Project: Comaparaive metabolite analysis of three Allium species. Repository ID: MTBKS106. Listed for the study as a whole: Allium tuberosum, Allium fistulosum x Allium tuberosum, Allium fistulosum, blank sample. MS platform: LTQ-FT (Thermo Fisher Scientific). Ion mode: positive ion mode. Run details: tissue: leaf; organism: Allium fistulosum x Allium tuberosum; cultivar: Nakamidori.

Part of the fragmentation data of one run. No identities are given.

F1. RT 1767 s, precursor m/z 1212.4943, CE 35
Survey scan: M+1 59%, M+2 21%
[745.313, 37], [757.464, 33], [763.235, 100], [1132.214, 45], [1138.628, 36]

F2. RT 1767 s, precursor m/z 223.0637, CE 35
[207.045, 100], [209.052, 7]

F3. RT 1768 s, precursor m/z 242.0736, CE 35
[87.957, 13], [130.134, 31], [151.810, 19], [157.115, 9], [167.976, 10], [181.205, 9], [197.855, 46], [199.157, 25], [200.966, 100], [203.969, 83], [206.248, 10], [210.850, 18], [214.057, 20], [221.234, 31], [223.157, 23], [224.217, 50], [225.252, 26], [226.229, 9]

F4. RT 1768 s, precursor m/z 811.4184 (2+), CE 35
[666.059, 22], [680.066, 80], [681.023, 13], [722.665, 27], [727.900, 10], [736.297, 100], [737.026, 100], [737.908, 10], [788.185, 27], [788.966, 9], [794.097, 7], [801.622, 12], [994.470, 7], [1065.483, 12], [1164.564, 27], [1165.623, 14], [1166.513, 8], [1222.518, 8]

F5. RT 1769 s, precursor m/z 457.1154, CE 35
[174.930, 15], [200.994, 4], [216.993, 12], [219.005, 6], [231.013, 10], [242.917, 18], [260.971, 73], [272.782, 2], [276.848, 7], [290.792, 6], [302.950, 5], [318.887, 3], [320.850, 100], [367.029, 10], [371.119, 7], [396.914, 26], [412.950, 67], [439.000, 4]

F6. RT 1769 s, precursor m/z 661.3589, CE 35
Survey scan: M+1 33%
[197.159, 3], [211.255, 3], [251.281, 3], [253.194, 100], [255.204, 4], [265.149, 1], [269.294, 2], [271.232, 11], [295.311, 2], [361.318, 1], [377.399, 2], [395.194, 2], [483.220, 3], [501.245, 7], [519.278, 32], [617.186, 33], [631.383, 3], [643.297, 4]

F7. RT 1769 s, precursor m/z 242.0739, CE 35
[116.122, 11], [117.984, 8], [128.952, 7], [138.137, 10], [155.931, 10], [172.079, 10], [175.837, 21], [185.089, 14], [188.042, 14], [196.016, 12], [200.907, 61], [204.112, 79], [206.162, 62], [214.138, 17], [218.881, 38], [223.047, 10], [224.229, 100], [224.843, 8]

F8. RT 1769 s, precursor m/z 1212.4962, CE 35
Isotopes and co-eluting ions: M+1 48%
[391.578, 29], [922.344, 44], [1080.630, 100]

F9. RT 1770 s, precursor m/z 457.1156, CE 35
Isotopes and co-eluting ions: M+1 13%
[174.984, 15], [200.997, 3], [217.001, 12], [218.992, 6], [231.018, 10], [242.946, 22], [258.919, 3], [260.884, 86], [276.929, 8], [290.733, 7], [303.002, 5], [320.837, 100], [367.081, 14], [371.138, 9], [396.999, 36], [412.312, 8], [413.138, 64], [439.073, 3]

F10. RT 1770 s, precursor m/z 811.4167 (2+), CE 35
[308.154, 7], [666.079, 25], [680.136, 97], [681.074, 16], [722.730, 28], [727.633, 8], [736.270, 99], [736.919, 100], [737.530, 30], [788.114, 40], [793.662, 17], [801.646, 11], [994.452, 11], [1065.516, 14], [1164.543, 39], [1165.612, 21], [1221.470, 11], [1222.527, 12]

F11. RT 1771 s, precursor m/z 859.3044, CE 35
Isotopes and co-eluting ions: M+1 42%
[457.085, 68], [507.591, 35], [586.706, 51], [641.073, 57], [651.472, 39], [696.233, 33], [697.265, 36], [715.366, 35], [719.309, 36], [722.497, 100], [723.098, 55], [728.297, 77], [776.613, 38], [785.313, 38], [802.086, 60], [827.372, 59], [837.733, 41], [841.076, 38]

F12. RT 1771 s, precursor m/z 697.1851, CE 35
[262.207, 50], [379.297, 32], [399.247, 27], [467.276, 100], [469.220, 48], [516.472, 49], [518.576, 35], [534.560, 40], [551.373, 35], [582.959, 29], [608.345, 23], [647.085, 41], [649.253, 77], [660.340, 24], [664.469, 33], [679.256, 54], [680.329, 42], [682.877, 30]

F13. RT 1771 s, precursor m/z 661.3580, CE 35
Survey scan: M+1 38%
[197.165, 2], [231.040, 3], [238.240, 2], [251.184, 4], [253.196, 100], [255.312, 4], [271.216, 11], [319.123, 2], [395.322, 2], [483.136, 3], [501.222, 8], [519.137, 36], [538.259, 2], [617.306, 31], [629.245, 6], [642.334, 2], [643.351, 7], [646.161, 2]

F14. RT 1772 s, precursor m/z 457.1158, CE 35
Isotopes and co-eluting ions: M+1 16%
[175.066, 14], [201.008, 4], [216.957, 13], [219.045, 6], [230.956, 9], [234.983, 3], [243.035, 20], [258.908, 3], [260.863, 79], [276.948, 7], [290.889, 6], [302.922, 6], [320.873, 100], [367.030, 16], [371.044, 8], [396.930, 32], [413.013, 70], [439.055, 3]

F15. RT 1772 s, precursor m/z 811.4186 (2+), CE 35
[665.802, 5], [666.525, 9], [680.065, 49], [681.075, 7], [722.590, 14], [728.158, 5], [736.609, 100], [737.490, 22], [787.820, 10], [788.616, 12], [793.565, 6], [801.829, 7], [994.391, 4], [1065.470, 7], [1164.588, 17], [1165.571, 8], [1221.617, 8], [1222.588, 5]

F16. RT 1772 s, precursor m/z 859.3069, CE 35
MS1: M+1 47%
[258.921, 18], [320.955, 72], [454.443, 35], [457.091, 88], [483.981, 22], [526.566, 64], [585.926, 18], [586.947, 53], [660.631, 18], [689.326, 18], [697.065, 27], [722.751, 100], [825.553, 22], [826.394, 83], [828.229, 31], [831.657, 18], [839.692, 31], [841.416, 23]

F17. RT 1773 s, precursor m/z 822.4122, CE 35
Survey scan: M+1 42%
[261.810, 100], [318.932, 40], [356.402, 33], [397.250, 32], [425.258, 29], [446.025, 34], [460.091, 31], [491.973, 47], [516.153, 42], [556.037, 45], [614.844, 49], [678.008, 30], [709.731, 32], [739.377, 57], [757.377, 99], [778.378, 33], [788.222, 55], [804.728, 85]

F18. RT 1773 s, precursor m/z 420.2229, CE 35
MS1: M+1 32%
[137.044, 14], [248.883, 18], [255.193, 16], [284.204, 22], [288.355, 19], [302.280, 12], [365.050, 20], [374.133, 31], [378.420, 14], [379.193, 16], [392.071, 12], [396.230, 84], [397.262, 36], [398.151, 34], [402.160, 10], [406.891, 13], [408.139, 100], [411.298, 56]

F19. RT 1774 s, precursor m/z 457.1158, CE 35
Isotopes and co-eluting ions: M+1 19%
[174.986, 11], [200.898, 3], [216.978, 9], [218.963, 5], [231.022, 11], [242.984, 20], [260.836, 69], [272.842, 3], [276.872, 8], [290.824, 7], [302.846, 4], [318.910, 3], [320.925, 100], [366.939, 12], [371.053, 10], [397.004, 30], [413.007, 64], [438.971, 4]

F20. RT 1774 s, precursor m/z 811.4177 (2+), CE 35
[666.013, 11], [679.828, 25], [680.460, 19], [681.061, 8], [722.430, 5], [723.064, 7], [728.045, 5], [736.621, 100], [737.533, 14], [788.146, 18], [789.021, 6], [793.648, 6], [801.686, 6], [1065.488, 8], [1066.441, 4], [1164.544, 15], [1165.542, 9], [1221.503, 6]

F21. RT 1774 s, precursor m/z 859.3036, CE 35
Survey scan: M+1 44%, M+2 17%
[442.113, 18], [448.948, 35], [457.135, 100], [575.317, 20], [586.847, 90], [589.391, 30], [603.135, 22], [679.737, 17], [709.378, 27], [723.176, 36], [724.159, 18], [756.308, 14], [768.980, 16], [810.943, 56], [825.801, 38], [840.798, 78], [841.443, 24], [842.822, 19]

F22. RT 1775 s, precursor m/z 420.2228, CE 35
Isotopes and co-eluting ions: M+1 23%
[241.111, 9], [255.235, 9], [284.254, 17], [288.308, 23], [368.323, 13], [374.050, 30], [374.817, 8], [378.983, 17], [382.459, 30], [383.774, 8], [392.278, 15], [396.266, 66], [397.384, 57], [403.842, 9], [404.449, 8], [407.339, 38], [408.291, 100], [411.053, 48]

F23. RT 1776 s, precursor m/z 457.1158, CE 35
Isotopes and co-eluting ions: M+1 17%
[175.075, 11], [200.930, 3], [217.020, 11], [219.086, 5], [230.953, 9], [243.013, 16], [258.923, 3], [260.929, 70], [276.993, 8], [290.791, 8], [302.984, 4], [320.856, 100], [338.932, 3], [366.955, 11], [371.127, 10], [396.966, 27], [413.062, 55], [439.001, 3]

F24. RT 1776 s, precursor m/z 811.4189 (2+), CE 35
[666.104, 22], [666.981, 6], [680.064, 80], [681.024, 17], [722.645, 18], [723.597, 7], [727.727, 9], [736.385, 100], [737.020, 91], [788.160, 23], [789.176, 7], [793.179, 15], [794.119, 7], [801.641, 12], [1065.419, 14], [1164.562, 28], [1165.508, 15], [1221.538, 12]

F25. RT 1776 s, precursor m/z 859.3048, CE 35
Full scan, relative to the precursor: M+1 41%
[457.152, 36], [471.224, 60], [508.849, 62], [527.263, 49], [560.070, 44], [586.911, 100], [621.679, 28], [685.491, 76], [705.179, 35], [711.726, 71], [715.118, 85], [766.404, 28], [773.289, 33], [812.431, 43], [828.089, 31], [840.818, 44], [841.507, 37], [844.958, 36]

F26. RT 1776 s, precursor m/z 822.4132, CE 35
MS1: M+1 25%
[444.075, 67], [475.161, 30], [536.277, 40], [583.502, 38], [632.485, 42], [649.293, 64], [660.213, 56], [701.862, 98], [724.616, 42], [726.020, 29], [739.010, 42], [759.316, 28], [790.208, 32], [792.719, 67], [803.882, 46], [804.862, 100], [805.793, 93], [806.476, 73]

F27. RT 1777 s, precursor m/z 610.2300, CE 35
[195.139, 14], [224.204, 3], [236.217, 8], [365.170, 11], [366.222, 4], [368.146, 12], [383.227, 9], [397.237, 98], [398.239, 22], [415.204, 12], [434.205, 4], [436.200, 14], [437.175, 4], [448.140, 100], [449.202, 22], [577.292, 25], [578.368, 9], [592.299, 3]

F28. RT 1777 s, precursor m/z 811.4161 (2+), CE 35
[665.835, 8], [666.590, 6], [680.105, 42], [681.006, 8], [722.341, 6], [723.119, 8], [727.755, 5], [736.622, 100], [737.486, 23], [788.185, 18], [793.195, 8], [801.971, 5], [1065.500, 8], [1066.582, 5], [1164.504, 16], [1165.487, 11], [1221.569, 7], [1222.481, 5]

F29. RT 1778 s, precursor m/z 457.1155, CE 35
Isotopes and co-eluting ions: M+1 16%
[174.999, 12], [187.075, 3], [201.008, 3], [217.017, 11], [219.016, 6], [230.938, 8], [235.051, 2], [242.959, 19], [260.896, 70], [276.892, 7], [290.822, 7], [302.849, 7], [320.903, 100], [366.977, 14], [371.071, 8], [396.933, 29], [413.014, 68], [439.073, 4]

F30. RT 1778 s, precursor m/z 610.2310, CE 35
[195.153, 17], [224.246, 3], [236.195, 8], [365.263, 11], [366.331, 6], [368.176, 13], [383.095, 10], [397.234, 99], [398.326, 27], [415.124, 11], [434.187, 3], [436.211, 12], [448.212, 100], [449.241, 20], [550.030, 4], [577.251, 27], [578.278, 9], [592.237, 3]

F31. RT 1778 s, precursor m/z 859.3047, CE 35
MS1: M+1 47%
[398.255, 32], [435.295, 27], [502.560, 69], [528.082, 98], [578.354, 32], [681.577, 44], [694.390, 29], [704.575, 63], [708.221, 64], [739.058, 30], [817.334, 37], [827.249, 100], [828.483, 37], [839.014, 36], [840.126, 28], [843.008, 34], [844.223, 29], [849.992, 33]

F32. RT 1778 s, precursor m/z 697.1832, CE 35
[352.345, 16], [396.455, 21], [399.277, 27], [456.296, 13], [457.069, 32], [516.417, 100], [518.061, 13], [535.204, 60], [558.618, 47], [582.149, 40], [605.212, 17], [611.019, 17], [616.378, 14], [634.191, 13], [664.017, 25], [665.153, 16], [679.363, 46], [681.713, 16]

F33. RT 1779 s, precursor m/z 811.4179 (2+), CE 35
[666.069, 11], [680.087, 48], [681.011, 9], [722.371, 6], [722.971, 6], [728.198, 4], [736.577, 100], [737.481, 22], [787.824, 11], [788.587, 14], [793.136, 8], [793.984, 4], [802.081, 5], [1065.465, 7], [1066.549, 5], [1164.522, 15], [1165.596, 11], [1221.659, 7]

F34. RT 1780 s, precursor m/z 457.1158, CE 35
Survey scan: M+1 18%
[175.106, 11], [217.051, 10], [219.040, 6], [231.033, 10], [242.937, 17], [259.059, 3], [261.049, 70], [276.875, 6], [290.758, 6], [303.040, 6], [320.850, 100], [366.979, 12], [371.019, 10], [396.921, 33], [412.340, 8], [413.087, 64], [439.006, 6], [441.107, 3]

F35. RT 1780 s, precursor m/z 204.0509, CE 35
[133.156, 14], [138.091, 9], [140.050, 15], [148.097, 17], [159.899, 36], [161.046, 12], [162.988, 13], [166.068, 26], [168.067, 23], [168.881, 12], [175.169, 10], [176.027, 91], [177.028, 100], [178.992, 12], [184.197, 34], [188.892, 14], [191.903, 30], [199.217, 10]

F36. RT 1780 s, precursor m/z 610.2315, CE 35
[195.119, 13], [236.186, 6], [348.341, 3], [365.244, 11], [366.321, 3], [368.179, 13], [383.091, 6], [397.266, 97], [398.286, 24], [415.169, 7], [434.259, 3], [436.161, 14], [448.212, 100], [449.309, 20], [577.271, 22], [578.220, 9], [591.365, 2], [592.326, 4]

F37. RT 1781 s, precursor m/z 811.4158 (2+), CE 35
[665.841, 7], [666.505, 5], [680.085, 46], [681.015, 10], [722.354, 6], [722.973, 4], [727.658, 4], [736.616, 100], [737.548, 12], [787.855, 10], [788.599, 9], [793.132, 7], [794.002, 4], [801.786, 6], [1065.457, 7], [1164.497, 14], [1165.548, 8], [1221.510, 5]

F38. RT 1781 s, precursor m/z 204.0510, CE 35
[129.847, 11], [137.949, 17], [144.182, 9], [156.133, 9], [158.166, 12], [162.986, 34], [166.073, 13], [168.148, 30], [169.121, 18], [174.013, 19], [176.098, 100], [177.092, 93], [179.022, 16], [180.797, 13], [188.933, 43], [190.228, 9], [193.053, 9], [196.109, 23]

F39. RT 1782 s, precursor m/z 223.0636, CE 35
[207.060, 100], [209.090, 7]

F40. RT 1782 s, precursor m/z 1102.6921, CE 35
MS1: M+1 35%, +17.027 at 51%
[339.229, 10], [485.347, 25], [486.297, 21], [487.208, 7], [607.161, 13], [647.300, 25], [648.392, 26], [665.226, 85], [666.242, 100], [746.421, 7], [891.492, 8], [892.352, 11], [893.327, 7], [971.234, 10], [1043.425, 8], [1044.446, 33], [1083.533, 12], [1084.558, 36]

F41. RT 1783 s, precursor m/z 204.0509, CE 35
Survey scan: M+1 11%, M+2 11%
[121.105, 12], [133.153, 8], [138.061, 11], [159.167, 9], [160.021, 7], [162.060, 17], [163.069, 6], [166.034, 18], [166.923, 6], [168.156, 34], [168.972, 7], [176.084, 100], [177.101, 33], [179.128, 11], [183.137, 27], [187.093, 6], [191.922, 32], [201.172, 14]

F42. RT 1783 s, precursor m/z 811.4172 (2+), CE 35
[665.811, 11], [680.090, 52], [681.001, 11], [722.341, 8], [723.157, 9], [736.587, 100], [737.389, 15], [787.874, 11], [788.643, 10], [793.044, 6], [794.099, 5], [801.856, 6], [1065.511, 7], [1066.659, 5], [1164.583, 17], [1165.534, 8], [1221.552, 7], [1222.599, 5]

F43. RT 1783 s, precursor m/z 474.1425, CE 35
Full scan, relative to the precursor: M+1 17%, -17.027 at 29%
[309.904, 3], [311.773, 5], [367.882, 2], [385.124, 2], [385.988, 4], [387.017, 4], [393.225, 2], [414.031, 1], [428.044, 11], [432.976, 100], [437.927, 1], [441.695, 1], [447.170, 2], [455.461, 2], [456.282, 4], [458.080, 3], [458.898, 2], [464.949, 1]

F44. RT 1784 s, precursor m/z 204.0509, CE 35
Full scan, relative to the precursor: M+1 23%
[72.946, 4], [85.094, 6], [133.073, 19], [143.985, 5], [149.068, 3], [156.098, 7], [158.176, 13], [162.921, 10], [167.141, 3], [168.045, 22], [173.205, 9], [174.188, 3], [176.066, 100], [177.086, 72], [183.125, 20], [186.065, 19], [193.004, 11], [194.902, 40]

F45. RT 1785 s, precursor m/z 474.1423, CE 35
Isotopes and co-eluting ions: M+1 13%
[301.849, 2], [309.847, 1], [311.102, 1], [311.925, 1], [384.979, 1], [385.980, 2], [387.008, 2], [388.201, 2], [393.391, 1], [414.479, 1], [427.950, 9], [433.032, 100], [445.180, 1], [455.481, 3], [456.385, 2], [458.208, 3]

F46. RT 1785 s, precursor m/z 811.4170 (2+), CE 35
[665.860, 16], [666.531, 15], [679.772, 48], [680.528, 61], [722.424, 15], [723.155, 21], [727.814, 10], [736.278, 99], [737.001, 100], [788.108, 31], [789.079, 9], [793.120, 10], [801.717, 12], [1065.570, 10], [1164.602, 31], [1165.613, 16], [1221.615, 11], [1222.552, 8]

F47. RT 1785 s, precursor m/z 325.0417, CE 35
[212.089, 3], [268.126, 100], [269.140, 13], [279.005, 3], [309.044, 2]

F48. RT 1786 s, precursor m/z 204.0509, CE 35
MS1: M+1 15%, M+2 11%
[71.059, 6], [115.985, 4], [138.076, 12], [147.083, 4], [158.099, 20], [159.006, 4], [160.019, 22], [162.968, 23], [166.132, 28], [167.058, 13], [167.882, 9], [171.118, 4], [173.983, 12], [176.026, 100], [176.928, 44], [183.077, 25], [186.108, 27], [189.208, 16]

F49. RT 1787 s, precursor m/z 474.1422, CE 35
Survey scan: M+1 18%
[301.904, 2], [358.341, 1], [386.041, 3], [386.890, 2], [388.137, 1], [392.729, 1], [417.228, 1], [427.969, 12], [431.790, 3], [433.043, 100], [456.083, 2], [457.414, 1], [458.953, 1]

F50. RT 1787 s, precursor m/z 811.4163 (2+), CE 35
[666.005, 12], [680.121, 51], [681.013, 18], [722.663, 17], [723.316, 7], [727.740, 5], [736.578, 100], [737.576, 23], [787.834, 11], [788.618, 11], [793.146, 5], [794.101, 5], [801.943, 6], [1065.453, 6], [1164.499, 21], [1165.543, 11], [1221.532, 7], [1222.570, 4]

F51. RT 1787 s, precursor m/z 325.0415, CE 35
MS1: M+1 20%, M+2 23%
[212.207, 3], [268.140, 100], [269.182, 11], [279.103, 1], [282.014, 1], [307.268, 1], [309.173, 1]

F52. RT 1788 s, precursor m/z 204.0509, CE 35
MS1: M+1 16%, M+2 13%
[92.985, 8], [107.115, 13], [119.160, 5], [121.105, 18], [134.128, 8], [135.013, 11], [136.122, 14], [138.027, 11], [159.991, 8], [163.010, 7], [165.108, 7], [169.036, 20], [176.193, 100], [177.145, 44], [178.026, 7], [179.012, 29], [183.031, 53], [191.866, 37]

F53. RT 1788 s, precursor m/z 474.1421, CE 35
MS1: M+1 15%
[387.106, 1], [428.068, 6], [433.076, 100], [464.759, 1]

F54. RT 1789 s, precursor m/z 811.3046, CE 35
[308.205, 2], [538.194, 3], [666.060, 16], [671.106, 2], [680.074, 47], [681.022, 13], [722.344, 9], [723.046, 15], [725.151, 2], [727.612, 4], [736.581, 100], [737.500, 21], [787.846, 12], [788.636, 15], [789.410, 2], [793.205, 7], [794.064, 5], [801.608, 6]

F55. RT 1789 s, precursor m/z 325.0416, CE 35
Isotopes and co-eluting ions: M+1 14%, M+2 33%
[212.248, 3], [268.151, 100], [269.223, 11], [278.991, 1], [306.833, 1], [309.162, 1]

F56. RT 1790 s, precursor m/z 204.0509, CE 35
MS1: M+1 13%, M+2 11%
[94.914, 3], [107.108, 5], [129.912, 8], [139.845, 5], [148.012, 4], [160.059, 16], [161.001, 26], [162.043, 26], [166.053, 34], [167.214, 6], [169.191, 14], [176.020, 100], [177.076, 22], [182.966, 17], [186.213, 3], [194.988, 8], [195.784, 10], [196.902, 7]

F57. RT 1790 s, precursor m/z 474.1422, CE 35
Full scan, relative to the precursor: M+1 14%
[301.933, 1], [309.924, 2], [311.691, 2], [385.032, 3], [386.064, 1], [387.120, 2], [428.051, 11], [433.065, 100], [442.961, 1], [455.219, 1], [456.179, 1], [457.415, 1], [458.361, 1]

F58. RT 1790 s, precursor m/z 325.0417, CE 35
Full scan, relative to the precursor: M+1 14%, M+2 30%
[212.116, 3], [268.180, 100], [269.238, 7], [306.679, 2], [308.770, 2]

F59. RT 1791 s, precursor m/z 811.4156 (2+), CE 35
[665.840, 10], [666.550, 9], [680.117, 50], [681.042, 12], [722.328, 8], [723.105, 11], [736.590, 100], [737.494, 21], [787.839, 10], [788.513, 14], [793.293, 8], [801.700, 7], [1065.435, 9], [1066.482, 5], [1164.504, 17], [1165.557, 9], [1221.619, 6], [1222.576, 5]

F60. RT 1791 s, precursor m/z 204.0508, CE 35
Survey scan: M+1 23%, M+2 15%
[94.990, 16], [126.002, 12], [132.050, 35], [140.076, 22], [148.062, 12], [157.973, 24], [160.034, 25], [161.112, 29], [163.017, 13], [165.955, 12], [169.110, 24], [176.131, 100], [177.028, 15], [183.236, 36], [186.113, 16], [191.781, 14], [194.144, 13], [195.188, 56]

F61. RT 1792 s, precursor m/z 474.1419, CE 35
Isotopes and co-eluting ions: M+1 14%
[307.843, 2], [309.808, 5], [311.073, 2], [312.041, 5], [385.294, 2], [386.011, 2], [387.121, 3], [388.140, 1], [389.208, 2], [393.843, 2], [427.969, 17], [430.305, 2], [433.093, 100], [444.454, 2], [456.079, 10], [457.190, 2], [458.315, 6], [459.131, 2]

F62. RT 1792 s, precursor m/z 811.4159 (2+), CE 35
[666.108, 11], [680.122, 45], [681.033, 9], [722.665, 12], [727.793, 4], [736.599, 100], [737.476, 17], [787.834, 8], [788.499, 11], [793.164, 7], [794.055, 5], [802.060, 6], [1065.451, 6], [1066.504, 3], [1164.538, 15], [1165.507, 10], [1221.584, 9], [1222.542, 4]

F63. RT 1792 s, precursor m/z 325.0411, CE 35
[212.108, 4], [268.139, 100], [269.163, 14], [279.054, 3], [307.336, 1], [309.041, 2]

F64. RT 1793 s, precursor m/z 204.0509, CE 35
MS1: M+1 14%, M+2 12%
[136.018, 19], [138.123, 16], [157.809, 13], [159.948, 16], [161.164, 13], [162.187, 46], [163.059, 26], [167.074, 16], [167.991, 28], [169.199, 31], [173.842, 16], [175.822, 93], [177.078, 100], [183.034, 14], [183.904, 9], [189.145, 50], [194.817, 13], [199.951, 11]

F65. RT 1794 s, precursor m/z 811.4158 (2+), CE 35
[666.062, 12], [679.818, 26], [680.543, 30], [722.667, 14], [727.770, 4], [736.561, 100], [737.495, 20], [788.154, 21], [793.619, 8], [801.725, 5], [994.439, 4], [1065.566, 7], [1066.528, 4], [1164.543, 18], [1165.546, 9], [1166.550, 4], [1221.579, 6], [1222.587, 4]

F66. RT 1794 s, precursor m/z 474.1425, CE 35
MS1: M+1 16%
[309.701, 11], [311.227, 5], [312.079, 8], [384.037, 4], [385.014, 6], [386.045, 9], [386.985, 13], [393.255, 3], [403.854, 4], [427.947, 26], [433.018, 100], [438.154, 4], [442.236, 3], [446.097, 3], [455.856, 14], [458.369, 7], [459.225, 3], [464.686, 3]

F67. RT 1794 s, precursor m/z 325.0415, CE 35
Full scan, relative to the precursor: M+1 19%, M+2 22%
[212.225, 3], [268.129, 100], [269.204, 13], [279.106, 4], [282.028, 1], [307.022, 1], [308.797, 3]

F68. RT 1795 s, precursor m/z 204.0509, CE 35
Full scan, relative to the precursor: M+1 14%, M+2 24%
[115.896, 7], [121.046, 5], [131.922, 6], [156.192, 6], [159.937, 6], [160.981, 18], [163.081, 24], [165.883, 20], [168.087, 32], [169.014, 5], [174.127, 12], [176.004, 100], [177.066, 45], [186.114, 6], [188.982, 11], [192.029, 25], [196.013, 6], [202.238, 5]

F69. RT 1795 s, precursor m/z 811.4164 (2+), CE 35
[666.085, 19], [679.895, 62], [680.537, 53], [722.645, 23], [727.672, 8], [736.345, 100], [737.081, 100], [737.989, 7], [788.140, 29], [789.004, 14], [793.625, 17], [801.845, 11], [1065.451, 11], [1066.561, 7], [1164.572, 28], [1165.636, 20], [1221.612, 10], [1222.550, 9]

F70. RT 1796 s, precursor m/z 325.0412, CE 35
[212.229, 3], [268.150, 100], [269.129, 15], [279.006, 5], [280.999, 2], [307.172, 1], [309.015, 3]

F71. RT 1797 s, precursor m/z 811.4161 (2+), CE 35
[665.828, 9], [666.588, 9], [680.089, 47], [681.032, 11], [722.312, 7], [723.052, 9], [727.753, 5], [736.586, 100], [737.585, 16], [787.853, 11], [788.589, 9], [793.233, 9], [794.112, 5], [994.468, 4], [1065.464, 9], [1164.558, 16], [1165.625, 9], [1221.560, 7]

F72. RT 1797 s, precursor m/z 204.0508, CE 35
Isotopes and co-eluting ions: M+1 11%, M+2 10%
[138.064, 8], [158.075, 14], [159.024, 7], [160.024, 16], [163.084, 6], [166.044, 19], [169.017, 6], [173.985, 9], [175.926, 100], [176.895, 51], [178.108, 11], [178.981, 12], [183.078, 19], [183.798, 8], [185.094, 17], [189.056, 16], [190.164, 6], [192.060, 21]

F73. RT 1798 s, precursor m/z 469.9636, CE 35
[145.030, 1], [161.874, 4], [307.801, 100], [383.046, 1], [425.908, 2], [451.112, 2], [452.086, 1], [453.818, 1], [455.010, 2]

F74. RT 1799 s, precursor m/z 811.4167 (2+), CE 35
[666.148, 20], [679.782, 40], [680.550, 44], [722.587, 16], [727.961, 9], [736.310, 86], [737.068, 100], [788.081, 32], [788.972, 6], [793.206, 8], [793.890, 6], [801.675, 11], [994.439, 6], [1065.479, 9], [1164.492, 27], [1165.536, 17], [1221.574, 10], [1222.585, 7]
